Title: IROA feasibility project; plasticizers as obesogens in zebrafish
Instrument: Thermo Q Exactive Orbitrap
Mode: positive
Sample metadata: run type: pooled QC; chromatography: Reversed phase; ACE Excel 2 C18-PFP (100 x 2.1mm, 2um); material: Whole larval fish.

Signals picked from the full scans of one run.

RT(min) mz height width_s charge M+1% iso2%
2.21 288.008 1.3e5 3 - - -
2.21 109.032 1.3e5 3 - - -
2.21 163.027 9.6e4 2 - - -
2.21 271.041 6.0e4 2 - - -
2.21 331.033 3.0e5 5 - - -
2.21 189.019 1.7e5 2 - - -
2.21 190.992 1.4e5 2 - - -
2.21 224.999 1.3e5 1 - - -
2.21 146.016 1.3e5 3 - - -
2.21 176.065 5.7e4 1 - - -
2.21 299.993 5.2e4 3 - - -
2.21 251.034 4.3e4 3 - - -
2.21 103.021 2.6e5 14 - - -
2.21 373.028 2.4e5 5 - - -
2.21 176.966 2.1e5 6 - - -
2.21 333.031 5.6e4 5 - - -
2.22 124.051 2.9e5 4 - - -
2.22 283.034 2.9e5 4 - - -
2.22 300.009 2.6e5 5 - - -
2.22 291.000 2.0e5 4 - - -
2.22 381.011 2.0e5 6 - - -
2.22 205.037 1.6e5 1 - - -
2.22 107.003 1.3e5 3 - - -
2.22 267.056 1.2e5 2 - - -
2.22 99.995 1.0e5 4 - - -
2.22 149.009 9.2e4 4 - - -
2.22 80.948 5.1e4 2 - - -
2.22 210.061 4.4e4 2 - - -
2.22 148.028 2.0e5 5 - - -
2.23 405.073 1.6e5 3 - - -
2.23 193.019 1.1e5 6 - - -
2.23 184.974 7.5e4 2 - - -
2.23 313.060 7.1e4 4 - - -
2.24 90.006 2.9e5 4 - - -
2.24 81.000 2.3e5 2 - - -
2.24 109.500 7.7e4 3 - - -
2.24 193.010 1.6e5 3 - - -
2.24 84.081 9.2e4 5 - - -
2.24 208.995 7.7e4 4 - - -
2.24 107.061 6.8e4 1 - - -
2.24 221.964 1.0e5 2 - - -
2.24 189.036 9.4e4 3 - - -
2.24 168.105 6.7e4 7 - - -
2.24 334.982 5.5e4 1 - - -
2.25 216.985 2.0e5 5 - - -
2.25 100.009 7.8e4 2 - - -
2.25 250.988 7.8e4 4 - - -
2.25 185.022 7.6e4 4 - - -
2.25 118.505 7.0e4 2 - - -
2.25 75.026 5.4e4 2 - - -
2.25 202.985 1.6e5 4 - - -
2.25 274.986 6.4e4 7 - - -
2.25 102.512 6.4e4 3 - - -
2.25 123.025 4.9e4 2 - - -
2.25 115.050 3.9e4 185 - - -
2.25 122.529 7.5e4 2 - - -
2.25 258.971 6.4e4 3 - - -
2.25 102.531 5.9e4 3 - - -
2.26 112.516 1.8e5 4 - - -
2.26 131.032 7.3e4 3 - - -
2.26 165.016 5.5e4 2 - - -
2.26 227.997 4.5e4 2 - - -
2.26 213.017 4.4e4 2 - - -
2.26 220.977 7.5e4 2 - - -
2.26 293.064 6.5e4 4 - - -
2.26 212.943 3.5e4 4 - - -
2.26 217.992 3.2e4 2 - - -
2.26 108.017 2.9e5 4 - - -
2.26 79.520 6.2e4 2 - - -
2.26 142.961 3.4e4 2 - - -
2.27 138.995 1.0e5 3 - - -
2.27 225.010 6.9e4 3 - - -
2.27 120.522 6.1e4 3 - - -
2.27 226.967 3.4e4 2 - - -
2.27 274.943 3.4e4 2 - - -
2.27 215.016 3.8e4 7 - - -
2.30 105.031 1.1e5 2 - - -
2.30 92.522 1.5e5 4 - - -
2.31 90.503 3.7e4 10 - - -
2.32 105.066 6.0e4 2 - - -
2.33 126.027 3.8e4 14 - - -
2.34 79.520 9.3e4 8 - - -
2.35 138.058 6.1e4 19 - - -
2.35 102.536 3.5e4 13 - - -
2.35 90.549 3.5e4 10 - - -
2.37 97.534 3.5e4 15 - - -
2.38 120.077 3.8e4 204 - - -
2.38 98.512 3.5e4 16 - - -
2.39 160.973 3.9e4 12 - - -
2.40 87.044 3.3e4 213 - - -
2.43 148.018 7.7e4 232 - - -
2.44 193.988 5.4e4 244 - - -
2.48 274.121 4.2e4 5 - - -
2.48 114.055 4.1e4 234 - - -
2.48 114.971 4.8e4 203 - - -
2.49 79.520 8.9e4 5 - - -
2.49 144.992 8.1e4 277 - - -
2.49 154.967 4.2e4 252 - - -
2.49 122.019 2.1e5 242 - - -
2.49 110.009 1.7e5 210 - - -
2.49 164.146 1.0e5 3 - - -
2.49 143.162 8.8e4 4 - - -
2.49 154.941 4.8e4 207 - - -
2.50 140.152 1.8e5 3 - - -
2.50 130.008 1.6e5 245 - - -
2.50 95.153 1.3e5 4 - - -
2.50 82.026 9.1e4 203 - - -
2.50 101.034 3.4e4 16 - - -
2.50 81.014 5.6e4 17 - - -
2.51 139.963 1.4e5 222 - - -
2.51 79.520 9.5e4 14 - - -
2.51 135.945 3.2e4 16 - - -
2.52 154.083 8.7e4 4 - - -
2.52 136.115 5.4e4 4 - - -
2.52 139.119 1.6e5 4 - - -
2.52 133.099 5.4e4 4 - - -
2.52 222.074 5.0e4 4 - - -
2.52 118.984 3.7e4 4 - - -
2.52 160.104 2.8e5 4 - - -
2.52 169.976 6.0e4 215 - - -
2.52 392.286 3.4e4 323 - - -
2.53 90.110 7.3e4 4 - - -
2.53 223.987 5.3e4 242 - - -
2.53 101.034 3.5e4 133 - - -
2.53 134.106 4.7e4 4 - - -
2.54 140.126 1.8e5 4 - - -
2.55 87.026 8.9e4 18 - - -
2.55 145.954 4.1e4 220 - - -
2.55 100.932 3.6e4 219 - - -
2.56 140.961 4.5e4 216 - - -
2.56 76.039 5.1e4 155 - - -
2.57 120.024 1.6e5 256 - - -
2.60 90.055 1.6e5 174 - - -
2.63 88.076 1.3e5 25 - - -
2.68 88.076 1.2e5 5 1 7 -
2.73 126.027 4.3e4 47 - - -
2.73 79.520 7.5e4 3 - - -
2.75 102.535 3.3e4 15 - - -
2.76 88.076 1.2e5 15 - - -
2.80 97.534 4.0e4 17 - - -
2.87 121.040 4.0e4 4 - - -
2.88 139.050 1.3e5 4 - - -
3.04 102.518 4.7e4 248 - - -
3.09 97.969 3.3e4 225 - - -
3.13 79.520 8.5e4 24 - - -
3.13 279.147 4.2e4 7 - - -
3.14 88.076 1.2e5 16 1 7 -
3.21 79.520 7.5e4 3 - - -
3.22 90.977 8.5e4 161 - - -
3.26 88.076 1.2e5 1 - - -
3.31 88.076 1.2e5 3 1 7 -
3.34 129.020 4.9e4 209 - - -
3.37 140.982 8.0e4 214 - - -
3.37 123.044 1.1e5 9 1 8 -
3.38 210.083 2.4e5 4 1 4 -
3.38 187.098 2.2e5 5 - - -
3.38 272.053 7.5e4 5 - - -
3.38 107.049 3.3e4 10 - - -
3.38 136.076 3.1e5 5 - - -
3.38 129.064 1.2e5 5 - - -
3.38 153.064 5.7e4 5 - - -
3.38 119.049 3.6e4 4 - - -
3.38 266.032 3.3e4 5 - - -
3.39 204.063 1.0e5 4 1 12 -
3.39 125.069 6.3e4 5 - - -
3.39 184.086 4.0e4 5 - - -
3.40 190.105 7.4e4 5 - - -
3.42 130.017 6.0e4 211 - - -
3.42 81.014 5.4e4 260 - - -
3.43 79.520 7.9e4 21 - - -
3.48 102.535 3.2e4 11 - - -
3.50 88.076 1.2e5 23 - - -
3.50 102.535 3.2e4 3 - - -
3.63 98.984 3.1e5 324 - - -
3.71 79.520 7.4e4 13 - - -
3.72 145.068 9.8e4 5 - - -
3.72 149.023 5.5e4 212 - - -
3.73 166.047 1.5e5 5 1 7 -
3.73 141.542 4.7e4 5 - - -
3.74 130.034 6.9e4 5 - - -
3.74 142.962 5.1e4 187 - - -
3.77 88.076 1.2e5 5 - - -
3.79 148.039 5.0e4 219 - - -
3.80 88.076 1.1e5 1 - - -
3.82 102.535 3.5e4 5 - - -
3.83 88.076 1.2e5 3 - - -
3.87 120.966 3.6e4 206 - - -
3.92 88.076 1.3e5 12 - - -
3.92 157.973 9.7e4 218 - - -
3.99 127.989 5.4e4 235 - - -
4.10 102.535 3.3e4 3 - - -
4.15 139.037 4.2e4 5 - - -
4.15 88.076 1.2e5 4 - - -
4.15 99.044 7.1e4 7 1 9 -
4.19 173.078 1.1e5 6 - - -
4.19 146.029 5.5e4 189 - - -
4.20 151.096 5.3e4 5 - - -
4.26 97.008 4.2e4 185 - - -
4.37 216.066 7.2e4 6 - - -
4.39 143.054 3.5e4 135 - - -
